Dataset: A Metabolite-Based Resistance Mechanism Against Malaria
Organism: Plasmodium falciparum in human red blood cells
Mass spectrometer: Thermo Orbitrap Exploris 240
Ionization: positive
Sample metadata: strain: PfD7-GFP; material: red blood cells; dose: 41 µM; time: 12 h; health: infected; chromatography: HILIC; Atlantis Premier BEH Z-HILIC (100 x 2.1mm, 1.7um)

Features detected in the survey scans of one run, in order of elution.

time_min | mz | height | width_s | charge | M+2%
4.05 | 160.138 | 9.3e4 | 17 | - | -
4.07 | 160.128 | 7.4e4 | 6 | - | -
4.08 | 83.060 | 2.6e5 | 76 | - | -
4.15 | 259.123 | 7.1e4 | 25 | - | -
4.18 | 186.149 | 2.2e5 | 26 | 1 | -
4.18 | 291.070 | 1.4e5 | 19 | 1 | -
4.18 | 127.072 | 1.1e5 | 11 | - | -
4.18 | 263.139 | 6.2e4 | 10 | - | -
4.19 | 137.046 | 5.4e5 | 21 | 1 | -
4.19 | 651.145 | 4.4e5 | 13 | 1 | 31
4.19 | 269.088 | 3.9e5 | 18 | 1 | -
4.19 | 168.065 | 2.8e5 | 21 | 1 | -
4.19 | 160.129 | 1.2e5 | 17 | - | -
4.19 | 393.339 | 1.1e5 | 18 | 1 | -
4.19 | 226.180 | 5.9e4 | 20 | - | -
4.21 | 172.133 | 2.8e5 | 29 | - | -
4.21 | 228.195 | 2.4e5 | 86 | 1 | -
4.21 | 130.159 | 2.2e5 | 64 | - | -
4.21 | 112.050 | 2.2e5 | 18 | - | -
4.21 | 170.117 | 1.8e5 | 23 | - | -
4.21 | 188.128 | 1.3e5 | 18 | 1 | -
4.21 | 307.043 | 1.2e5 | 16 | - | -
4.21 | 313.125 | 1.1e5 | 6 | 1 | -
4.21 | 150.055 | 7.0e4 | 16 | - | -
4.21 | 161.130 | 6.8e4 | 28 | - | -
4.21 | 203.971 | 6.6e4 | 12 | - | -
4.22 | 195.122 | 4.0e5 | 67 | - | -
4.22 | 374.301 | 2.8e5 | 12 | 1 | -
4.22 | 118.086 | 2.8e5 | 59 | 1 | -
4.22 | 375.321 | 2.4e5 | 13 | 1 | 7
4.22 | 201.975 | 1.7e5 | 13 | - | -
4.22 | 160.129 | 1.4e5 | 14 | - | -
4.22 | 228.098 | 1.1e5 | 17 | 1 | -
4.22 | 144.982 | 9.8e4 | 186 | - | -
4.22 | 287.154 | 7.7e4 | 50 | - | -
4.22 | 244.190 | 6.5e4 | 15 | - | -
4.25 | 101.059 | 2.6e5 | 27 | 1 | -
4.25 | 194.117 | 1.6e5 | 15 | - | -
4.25 | 273.138 | 1.4e5 | 48 | 1 | -
4.27 | 76.076 | 4.2e5 | 18 | 1 | -
4.28 | 171.149 | 2.7e5 | 26 | - | -
4.36 | 134.081 | 7.6e4 | 24 | - | -
4.41 | 194.117 | 1.7e5 | 8 | - | -
4.48 | 166.086 | 5.3e5 | 5 | - | -
4.53 | 365.127 | 6.2e4 | 41 | - | -
4.54 | 184.985 | 2.5e5 | 51 | - | -
4.56 | 194.117 | 1.4e5 | 15 | - | -
4.64 | 684.163 | 1.1e5 | 32 | - | -
4.65 | 706.218 | 1.2e5 | 20 | - | -
4.65 | 382.179 | 7.1e4 | 18 | 1 | -
4.70 | 660.213 | 1.1e5 | 21 | 1 | -
4.70 | 726.173 | 6.7e4 | 11 | 1 | -
4.70 | 749.250 | 5.8e4 | 11 | 1 | -
4.71 | 246.090 | 4.5e5 | 18 | 1 | 5
4.71 | 68.464 | 2.4e5 | 77 | - | -
4.74 | 680.479 | 9.0e4 | 50 | - | -
4.74 | 268.011 | 6.1e4 | 20 | - | -
4.79 | 779.259 | 1.0e5 | 19 | - | -
4.81 | 83.060 | 2.2e5 | 6 | - | -
4.82 | 170.117 | 1.7e5 | 42 | 1 | 42
4.82 | 167.083 | 1.2e5 | 10 | - | -
4.82 | 153.060 | 8.3e4 | 17 | - | -
4.82 | 253.263 | 7.7e4 | 228 | - | -
4.84 | 325.088 | 1.1e5 | 11 | - | -
4.84 | 387.084 | 6.4e4 | 19 | - | -
4.85 | 160.133 | 4.0e5 | 11 | - | -
4.85 | 171.103 | 3.2e5 | 11 | - | -
4.85 | 172.133 | 2.5e5 | 7 | - | -
4.85 | 149.059 | 2.4e5 | 18 | - | -
4.85 | 787.274 | 2.3e5 | 20 | 1 | 13
4.85 | 166.092 | 1.9e5 | 6 | - | -
4.85 | 302.116 | 1.8e5 | 19 | 1 | -
4.85 | 166.079 | 6.4e4 | 16 | - | -
4.87 | 196.094 | 2.7e5 | 16 | - | -
4.87 | 166.081 | 2.4e5 | 17 | - | -
4.87 | 166.090 | 1.9e5 | 19 | - | -
4.87 | 204.116 | 1.5e5 | 8 | - | -
4.87 | 132.098 | 1.5e5 | 6 | - | -
4.87 | 168.090 | 1.5e5 | 19 | 1 | -
4.87 | 204.129 | 1.1e5 | 6 | - | -
4.87 | 172.101 | 7.0e4 | 14 | - | -
4.87 | 175.042 | 6.6e4 | 14 | - | -
4.87 | 803.236 | 6.1e4 | 19 | 1 | -
4.87 | 210.109 | 5.9e4 | 13 | - | -
4.88 | 292.132 | 3.7e5 | 20 | 1 | -
4.88 | 76.039 | 2.9e5 | 14 | - | -
4.88 | 619.163 | 6.6e4 | 38 | 1 | -
4.90 | 131.049 | 1.3e5 | 16 | 1 | -
4.90 | 495.342 | 1.0e5 | 21 | - | -
4.91 | 92.110 | 2.5e5 | 6 | - | -
4.93 | 137.071 | 9.7e4 | 13 | - | -
4.93 | 103.054 | 8.5e4 | 18 | - | -
4.93 | 172.111 | 7.8e4 | 8 | - | -
4.93 | 210.050 | 6.5e4 | 16 | - | -
4.94 | 173.109 | 2.6e5 | 7 | 1 | -
4.94 | 87.100 | 2.5e5 | 7 | - | -
4.94 | 167.083 | 1.4e5 | 7 | - | -
4.94 | 166.092 | 1.1e5 | 6 | - | -
4.94 | 282.181 | 8.0e4 | 16 | - | -
4.94 | 85.028 | 7.5e4 | 9 | - | -
4.96 | 172.133 | 2.4e5 | 7 | - | -
4.96 | 151.096 | 7.1e4 | 75 | - | -
4.96 | 353.100 | 6.0e4 | 17 | - | -
4.98 | 200.128 | 3.0e5 | 12 | - | -
4.98 | 195.122 | 2.9e5 | 19 | - | -
4.98 | 83.060 | 2.2e5 | 12 | - | -
4.98 | 106.086 | 1.0e5 | 18 | - | -
4.98 | 309.138 | 8.4e4 | 19 | - | -
4.99 | 139.122 | 7.2e4 | 6 | - | -
5.02 | 204.129 | 3.0e5 | 27 | - | -
5.02 | 243.170 | 8.9e4 | 27 | - | -
5.04 | 240.123 | 4.4e5 | 20 | - | -
5.04 | 172.133 | 3.1e5 | 4 | - | -
5.04 | 315.075 | 9.1e4 | 20 | - | -
5.04 | 61.048 | 9.0e4 | 32 | - | -
5.05 | 92.110 | 3.8e5 | 8 | - | -
5.05 | 87.100 | 3.4e5 | 6 | - | -
5.07 | 133.099 | 2.4e5 | 9 | 1 | -
5.07 | 205.120 | 1.6e5 | 17 | - | -
5.07 | 132.096 | 1.5e5 | 7 | - | -
5.07 | 745.274 | 1.3e5 | 17 | 1 | -
5.08 | 74.096 | 4.5e5 | 6 | - | -
5.08 | 158.117 | 2.4e5 | 22 | - | -
5.08 | 275.053 | 1.2e5 | 15 | - | -
5.08 | 234.027 | 1.0e5 | 15 | - | -
5.08 | 447.202 | 8.4e4 | 13 | - | -
5.08 | 362.113 | 7.5e4 | 7 | - | -
5.08 | 181.988 | 6.8e4 | 38 | - | -
5.08 | 241.126 | 5.8e4 | 15 | - | -
5.10 | 87.100 | 4.2e5 | 5 | - | -
5.10 | 83.060 | 2.2e5 | 13 | - | -
5.10 | 138.115 | 2.1e5 | 19 | - | -
5.10 | 85.028 | 6.3e4 | 8 | - | -
5.10 | 319.222 | 6.3e4 | 16 | - | -
5.11 | 123.055 | 1.7e5 | 78 | - | -
5.11 | 754.287 | 1.5e5 | 18 | - | -
5.11 | 86.098 | 6.6e4 | 12 | - | -
5.11 | 794.546 | 6.5e4 | 14 | - | -
5.11 | 86.098 | 6.0e4 | 12 | - | -
5.13 | 769.251 | 1.0e5 | 15 | - | -
5.13 | 173.128 | 1.0e5 | 16 | - | -
5.13 | 319.116 | 9.6e4 | 13 | - | -
5.13 | 212.106 | 8.0e4 | 39 | - | -
5.13 | 578.296 | 6.0e4 | 7 | - | -
5.13 | 341.098 | 5.9e4 | 11 | - | -
5.18 | 461.358 | 1.8e5 | 24 | 1 | -
5.18 | 269.088 | 8.4e4 | 14 | - | -
5.18 | 85.028 | 6.1e4 | 11 | - | -
5.19 | 204.128 | 3.2e5 | 18 | - | -
5.19 | 204.117 | 2.6e5 | 18 | - | -
5.19 | 132.106 | 1.7e5 | 16 | - | -
5.19 | 307.043 | 1.0e5 | 12 | - | -
5.21 | 74.096 | 5.5e5 | 4 | - | -
5.22 | 209.092 | 6.8e4 | 16 | - | -
5.24 | 204.117 | 2.2e5 | 9 | - | -
5.24 | 700.137 | 1.5e5 | 45 | 1 | -
5.27 | 171.149 | 2.4e5 | 15 | - | -
5.27 | 194.117 | 1.3e5 | 31 | - | -
5.27 | 205.120 | 1.3e5 | 13 | - | -
5.27 | 202.144 | 7.7e4 | 18 | - | -
5.28 | 60.044 | 3.3e5 | 10 | - | -
5.28 | 195.122 | 3.2e5 | 11 | - | -
5.28 | 122.071 | 7.7e4 | 6 | - | -
5.31 | 263.168 | 5.2e5 | 22 | 1 | -
5.31 | 374.301 | 9.8e4 | 10 | 1 | -
5.33 | 200.128 | 5.6e5 | 28 | 1 | -
5.33 | 184.985 | 2.5e5 | 52 | - | -
5.33 | 192.123 | 2.4e5 | 67 | - | -
5.33 | 159.149 | 1.3e5 | 15 | - | -
5.33 | 262.085 | 5.8e4 | 14 | - | -
5.35 | 76.039 | 2.7e5 | 6 | - | -
5.35 | 90.055 | 1.6e5 | 5 | - | -
5.36 | 166.086 | 3.1e5 | 19 | - | -
5.39 | 83.060 | 2.0e5 | 8 | - | -
5.39 | 139.122 | 7.8e4 | 18 | - | -
5.44 | 76.039 | 2.9e5 | 8 | - | -
5.47 | 188.139 | 2.4e5 | 5 | - | -
5.48 | 80.049 | 7.9e4 | 26 | - | -
5.48 | 265.102 | 6.1e4 | 13 | - | -
5.52 | 144.098 | 3.3e5 | 9 | - | -
5.52 | 132.098 | 3.0e5 | 5 | - | -
5.52 | 114.066 | 2.1e5 | 11 | - | -
5.52 | 260.124 | 7.2e4 | 14 | - | -
5.53 | 90.055 | 1.8e5 | 61 | - | -
5.53 | 144.096 | 1.2e5 | 9 | - | -
5.53 | 769.252 | 6.3e4 | 20 | 1 | -
5.55 | 98.071 | 2.7e5 | 5 | - | -
5.55 | 83.060 | 2.1e5 | 7 | - | -
5.55 | 87.091 | 1.2e5 | 9 | - | -
5.55 | 144.048 | 1.0e5 | 15 | - | -
5.55 | 319.116 | 9.6e4 | 14 | - | -
5.55 | 101.071 | 8.8e4 | 4 | - | -
5.55 | 81.045 | 6.4e4 | 5 | - | -
5.55 | 129.066 | 6.3e4 | 4 | - | -
5.56 | 133.099 | 1.7e5 | 11 | - | -
5.56 | 139.122 | 7.9e4 | 8 | - | -
5.56 | 745.275 | 7.8e4 | 19 | 1 | -
5.56 | 275.053 | 7.5e4 | 24 | - | -
5.58 | 144.097 | 1.6e5 | 7 | - | -
5.58 | 145.099 | 1.6e5 | 5 | - | -
